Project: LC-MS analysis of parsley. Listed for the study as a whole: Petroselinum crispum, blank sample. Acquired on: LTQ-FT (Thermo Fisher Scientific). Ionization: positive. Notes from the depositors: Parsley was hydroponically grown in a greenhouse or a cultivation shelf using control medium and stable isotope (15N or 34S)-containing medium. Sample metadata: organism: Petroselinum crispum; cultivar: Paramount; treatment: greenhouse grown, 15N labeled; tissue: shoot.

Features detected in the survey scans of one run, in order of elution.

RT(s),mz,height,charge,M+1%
560,526.2187,4.3e4,-,-
562,581.6118,7.0e4,-,-
562,613.9222,5.2e4,-,-
562,690.6604,4.4e4,-,-
562,257.9768,4.1e4,-,-
562,736.7023,3.9e4,-,-
562,213.0173,3.8e4,-,-
562,267.0125,2.2e4,-,-
564,197.0405,4.9e4,-,-
564,151.0347,3.5e4,-,-
564,552.5296,2.8e4,-,-
565,442.0316,2.7e4,-,-
568,581.5894,8.0e4,-,-
568,241.9993,7.4e4,-,-
568,526.2021,7.2e4,-,-
568,650.0162,7.1e4,-,-
568,613.8989,6.6e4,-,-
568,480.4469,5.1e4,-,-
568,736.6803,5.1e4,-,-
568,409.2716,2.8e4,-,-
568,381.0468,2.4e4,-,-
568,502.2858,2.4e4,-,-
569,920.8663,2.3e4,-,-
571,242.9999,3.2e4,-,-
571,169.0451,2.6e4,-,-
571,315.7446,2.2e4,-,-
573,151.0347,5.3e4,-,-
573,243.9971,4.3e4,-,-
573,283.0259,3.7e4,-,-
573,581.6503,3.7e4,-,-
573,480.4964,3.2e4,-,-
577,480.4689,9.9e4,-,-
577,409.2906,6.4e4,-,-
577,442.0339,6.2e4,-,-
577,423.9545,4.5e4,-,-
577,353.9466,3.7e4,-,-
577,218.9836,3.1e4,-,-
579,213.0181,9.5e4,-,-
579,850.0565,5.6e4,-,-
579,356.4808,5.4e4,-,-
579,334.8759,4.9e4,-,-
579,315.7409,4.3e4,-,-
579,239.9660,3.0e4,-,-
579,424.9547,2.4e4,-,-
579,298.6761,2.2e4,-,-
581,526.2489,7.9e4,-,-
581,650.0693,6.2e4,-,-
581,151.0353,4.9e4,-,-
581,690.6969,4.6e4,-,-
581,736.7440,3.3e4,-,-
581,371.9573,2.6e4,-,-
583,241.9994,1.0e5,1,23
583,213.0176,8.6e4,-,-
583,690.6725,8.5e4,-,-
583,1105.0540,7.7e4,-,-
583,282.9902,2.9e4,-,-
583,553.9115,2.7e4,-,-
583,315.7473,2.4e4,-,-
585,613.9356,1.1e5,-,-
585,480.4841,6.4e4,-,-
585,192.0615,5.5e4,-,-
585,409.3017,3.9e4,-,-
585,394.9730,3.7e4,-,-
585,381.0744,3.6e4,-,-
585,356.4869,3.3e4,-,-
585,190.0015,2.9e4,-,-
587,208.0393,4.4e4,-,-
587,442.0166,3.8e4,-,-
587,440.9321,2.9e4,-,-
589,241.9993,1.0e5,-,-
589,789.3317,6.5e4,-,-
589,439.9319,5.0e4,-,-
589,190.0022,4.4e4,-,-
590,850.0692,6.8e4,-,-
590,789.3517,5.6e4,-,-
590,296.9700,4.7e4,-,-
590,1227.8498,4.2e4,-,-
590,381.0700,4.1e4,-,-
590,167.0126,3.9e4,-,-
590,409.3105,3.8e4,-,-
590,502.3247,3.2e4,-,-
590,1113.0277,3.1e4,-,-
592,850.0465,7.4e4,-,-
592,442.0379,6.0e4,-,-
592,334.8781,5.5e4,-,-
592,381.0658,5.3e4,-,-
592,356.4836,4.2e4,-,-
592,167.0121,3.8e4,-,-
592,266.0182,3.6e4,-,-
592,334.8709,3.2e4,-,-
592,315.7350,3.1e4,-,-
592,185.0233,2.8e4,-,-
592,315.7429,2.6e4,-,-
594,480.4589,1.1e5,-,-
594,650.0248,1.1e5,-,-
594,613.9138,1.0e5,-,-
594,267.0128,9.1e4,-,-
594,552.5238,7.6e4,-,-
594,356.4736,5.0e4,-,-
594,502.3050,4.3e4,-,-
594,283.0260,3.0e4,-,-
594,299.0034,2.5e4,-,-
596,736.7101,1.2e5,-,-
596,1381.2958,1.1e5,-,-
596,690.6655,1.1e5,-,-
596,197.0406,9.7e4,-,-
596,1105.0437,8.9e4,-,-
596,442.0297,6.3e4,-,-
596,409.2953,5.4e4,-,-
596,483.9044,4.8e4,-,-
596,502.3108,4.0e4,-,-
596,394.9731,3.6e4,-,-
596,185.0227,3.4e4,-,-
596,382.4485,3.1e4,-,-
596,480.4473,2.7e4,-,-
597,241.9995,1.1e5,1,19
597,526.2352,1.1e5,-,-
597,480.4730,1.0e5,-,-
597,690.6791,6.8e4,-,-
597,552.5468,6.5e4,-,-
597,467.9269,3.2e4,-,-
597,169.0452,3.2e4,-,-
599,151.0348,7.5e4,-,-
599,296.9705,5.7e4,-,-
599,192.0619,5.4e4,-,-
599,266.0165,4.8e4,-,-
599,285.9717,3.6e4,-,-
599,239.9665,3.5e4,-,-
599,390.4372,3.2e4,-,-
599,315.7473,2.5e4,-,-
601,552.5586,1.1e5,-,-
601,736.7398,1.1e5,-,-
601,850.0795,7.0e4,-,-
601,789.3618,6.5e4,-,-
601,920.9171,6.1e4,-,-
601,381.0782,5.1e4,-,-
601,356.4937,4.8e4,-,-
601,334.8872,4.6e4,-,-
601,234.9611,4.3e4,-,-
601,167.0128,3.9e4,-,-
601,369.9241,3.5e4,-,-
601,442.0559,3.3e4,-,-
601,234.9601,3.2e4,-,-
601,425.0484,2.5e4,-,-
603,1105.0903,9.0e4,-,-
603,480.4933,8.4e4,-,-
603,442.0513,6.8e4,-,-
603,409.3065,6.3e4,-,-
603,502.3333,5.1e4,-,-
603,208.0392,4.6e4,-,-
603,381.0821,4.2e4,-,-
603,281.9934,4.1e4,-,-
603,334.8912,3.6e4,-,-
603,410.9506,3.4e4,-,-
603,1113.0525,3.0e4,-,-
603,210.0723,2.4e4,-,-
603,218.9835,2.2e4,-,-
605,526.2580,8.4e4,-,-
605,552.5677,3.8e4,-,-
605,315.7560,2.3e4,-,-
605,581.6077,2.2e4,-,-
607,650.0813,8.5e4,-,-
607,613.9662,7.4e4,-,-
607,480.5016,6.0e4,-,-
607,409.3158,3.6e4,-,-
609,1381.3182,5.0e4,-,-
609,1004.6164,2.2e4,-,-
642,644.8255,2.3e4,-,-
647,619.7049,2.2e4,1,60
649,669.6728,6.8e4,1,64
649,962.5385,6.6e4,1,35
649,753.6340,6.2e4,1,70
649,610.7189,5.4e4,-,-
649,668.6736,4.8e4,-,-
649,694.6804,4.7e4,-,-
649,526.7576,4.5e4,-,-
649,752.6351,4.3e4,-,-
649,1048.4984,4.3e4,1,23
649,837.5953,4.2e4,1,85
649,442.7960,4.1e4,-,-
649,778.6419,4.0e4,1,19
649,584.7123,3.7e4,-,-
649,1046.5003,3.7e4,1,50
649,585.7111,3.5e4,1,47
649,546.7277,3.4e4,-,-
649,703.6663,3.3e4,1,46
649,921.5570,3.2e4,1,82
649,862.6034,3.1e4,1,27
649,358.8346,3.0e4,-,-
649,836.5967,3.0e4,-,-
649,871.5897,3.0e4,1,54
649,946.5655,2.6e4,-,-
649,612.7169,2.6e4,-,-
649,1132.4595,2.5e4,-,-
649,696.6786,2.4e4,-,-
649,745.6472,2.3e4,-,-
649,618.7057,2.3e4,-,-
649,787.6279,2.2e4,1,66
651,376.8067,1.1e5,-,-
651,292.8453,9.3e4,-,-
651,206.8851,7.2e4,-,-
651,630.6890,3.9e4,-,-
651,714.6499,3.4e4,-,-
651,882.5730,3.3e4,-,-
651,798.6113,3.0e4,-,-
651,661.6856,2.9e4,1,38
651,581.6199,2.9e4,-,-
651,650.0399,2.6e4,-,-
651,526.2299,2.5e4,-,-
651,613.9302,2.4e4,-,-
651,462.7661,2.2e4,-,-
653,841.5728,2.5e4,-,-
653,757.6109,2.4e4,-,-
655,884.5335,6.4e4,1,41
655,630.6701,3.8e4,-,-
655,968.4955,3.8e4,-,-
655,1052.4575,3.1e4,-,-
655,616.6754,3.0e4,-,-
655,629.6710,2.9e4,-,-
655,717.6093,2.6e4,-,-
655,720.6065,2.4e4,-,-
657,550.6861,9.3e4,-,-
657,718.6085,9.1e4,-,-
657,759.5907,2.8e4,-,-
657,674.6295,2.5e4,-,-
659,634.6472,8.7e4,-,-
659,382.7632,7.0e4,-,-
659,212.8422,5.8e4,-,-
659,890.4899,4.7e4,1,29
659,678.6071,2.9e4,1,62
659,720.5877,2.8e4,1,62
659,650.0506,2.6e4,-,-
659,622.6319,2.3e4,-,-
659,597.6237,2.3e4,-,-
659,551.6661,2.3e4,-,-
661,638.6058,1.1e5,-,-
661,722.5669,9.8e4,1,27
661,470.6827,9.4e4,-,-
661,432.7270,6.7e4,-,-
661,806.5290,6.6e4,1,26
661,556.6423,6.3e4,-,-
661,640.6035,5.7e4,-,-
661,298.8019,4.9e4,-,-
661,472.6812,3.8e4,-,-
661,636.6263,3.4e4,-,-
661,591.6675,3.3e4,1,55
661,593.6471,3.3e4,-,-
661,976.4502,3.2e4,1,30
661,635.6274,3.2e4,-,-
661,581.6271,3.1e4,-,-
661,677.6084,2.9e4,-,-
661,812.4846,2.9e4,-,-
661,594.6459,2.8e4,-,-
661,526.2358,2.8e4,-,-
661,596.6255,2.7e4,-,-
661,258.8478,2.6e4,-,-
661,814.4828,2.5e4,-,-
661,448.7526,2.5e4,-,-
661,606.6062,2.4e4,-,-
661,613.9383,2.4e4,-,-
661,681.5855,2.3e4,-,-
661,552.6650,2.3e4,-,-
662,466.7247,7.1e4,-,-
662,549.6865,4.0e4,-,-
662,637.6254,3.1e4,-,-
662,974.4512,2.7e4,-,-
662,633.6479,2.6e4,-,-
662,532.7138,2.3e4,-,-
664,800.5724,9.0e4,1,34
664,886.5315,6.2e4,-,-
664,675.6287,3.5e4,1,60
664,590.6685,3.4e4,-,-
664,804.5674,3.0e4,-,-
664,868.5602,2.6e4,-,-
664,1138.4150,2.4e4,-,-
664,700.6368,2.3e4,-,-
666,630.6705,4.2e4,1,53
666,970.4934,3.7e4,-,-
666,581.6350,3.5e4,-,-
666,714.6317,3.3e4,-,-
666,1054.4549,3.1e4,-,-
666,613.9456,3.0e4,-,-
666,841.5729,3.0e4,-,-
666,671.6520,2.8e4,-,-
666,756.6126,2.7e4,-,-
666,755.6133,2.4e4,-,-
669,715.6318,3.2e4,-,-
669,736.7296,2.7e4,-,-
669,274.8733,2.7e4,-,-
671,694.6807,5.9e4,-,-
671,410.9856,2.7e4,-,-
671,787.6280,2.6e4,-,-
672,526.2541,4.0e4,-,-
672,650.0743,4.0e4,-,-
672,613.9597,3.1e4,-,-
672,504.8719,3.0e4,-,-
672,702.6677,2.9e4,-,-
672,542.8277,2.9e4,-,-
672,696.6787,2.8e4,-,-
672,864.6019,2.7e4,-,-
672,336.9489,2.7e4,-,-
672,710.7508,2.7e4,-,-
672,552.5653,2.5e4,-,-
672,420.9104,2.3e4,-,-
673,627.6919,9.0e4,-,-
673,526.7577,5.8e4,-,-
673,442.7961,4.6e4,-,-
673,871.5888,3.6e4,1,71
673,619.7053,3.3e4,-,-
673,862.6037,3.2e4,-,-
673,794.7121,3.1e4,-,-
673,626.7891,2.9e4,-,-
673,480.4970,2.8e4,-,-
673,946.5656,2.6e4,-,-
673,1105.1091,2.6e4,-,-
673,965.5387,2.5e4,-,-
673,745.6480,2.3e4,-,-
673,660.6868,2.3e4,-,-
673,629.6889,2.3e4,-,-
673,712.1549,2.2e4,-,-
673,744.6476,2.2e4,-,-
673,528.7558,2.2e4,-,-
675,711.6534,9.4e4,-,-
675,753.6344,9.0e4,-,-
675,752.6355,7.4e4,-,-
675,795.6153,7.1e4,-,-
675,670.6720,6.7e4,-,-
675,610.7192,6.7e4,-,-
675,585.7113,5.7e4,-,-
675,838.5953,5.5e4,1,43
675,921.5568,4.9e4,1,81
675,778.6420,4.8e4,-,-
675,836.5973,4.6e4,-,-
675,581.6587,3.8e4,-,-
675,526.2630,3.6e4,-,-
675,612.7171,3.5e4,-,-
675,618.7059,3.4e4,-,-
675,881.5758,3.4e4,-,-
675,168.9294,3.3e4,-,-
675,650.0866,3.1e4,-,-
675,780.6401,3.1e4,-,-
675,1005.5189,3.0e4,-,-
675,613.9729,2.9e4,-,-
675,878.6740,2.8e4,-,-
675,920.5568,2.7e4,-,-
675,661.6859,2.7e4,1,61
675,703.6668,2.7e4,1,71
675,788.6274,2.4e4,-,-
675,1130.4628,2.4e4,-,-
675,786.6289,2.4e4,-,-
675,1133.4615,2.3e4,-,-
675,913.5718,2.2e4,1,71
677,1047.5009,2.9e4,-,-
677,829.6085,2.6e4,1,47
679,342.8184,6.3e4,-,-
681,594.7031,1.2e5,-,-
681,800.5820,1.0e5,1,35
681,884.5430,8.5e4,-,-
681,632.6592,7.9e4,-,-
681,672.6557,6.4e4,1,65
681,886.5408,6.2e4,-,-
681,630.6755,6.1e4,-,-
681,671.6571,5.0e4,-,-
681,1054.4662,4.9e4,-,-
681,629.6754,4.4e4,-,-
681,840.5790,4.4e4,1,71
681,650.0410,4.3e4,-,-
681,382.7726,3.9e4,-,-
681,680.6627,3.9e4,-,-
681,797.5987,3.2e4,-,-
681,1009.5009,3.0e4,-,-
681,510.7416,2.9e4,-,-
681,799.5971,2.9e4,-,-
681,1138.4250,2.8e4,-,-
681,552.5375,2.8e4,-,-
681,804.5780,2.6e4,-,-
681,1136.4280,2.4e4,-,-
681,881.5568,2.2e4,-,-
683,464.7361,1.2e5,-,-
683,678.6646,8.4e4,-,-
683,718.6185,7.8e4,-,-
683,968.5048,6.1e4,-,-
683,970.5027,6.0e4,-,-
683,634.6571,5.8e4,-,-
683,596.7011,5.6e4,-,-
683,258.8574,4.9e4,-,-
683,466.7343,4.8e4,-,-
683,756.6171,4.7e4,1,68
683,581.6179,4.7e4,-,-
683,631.6739,4.6e4,-,-
683,548.6977,4.5e4,-,-
683,526.2279,4.4e4,-,-
683,713.6375,3.8e4,-,-
683,613.9291,3.5e4,-,-
683,344.8167,3.5e4,-,-
683,1052.4660,3.4e4,1,58
683,762.6255,3.3e4,-,-
683,690.6669,3.3e4,-,-
683,882.5529,3.1e4,1,81
683,925.5394,3.0e4,1,45
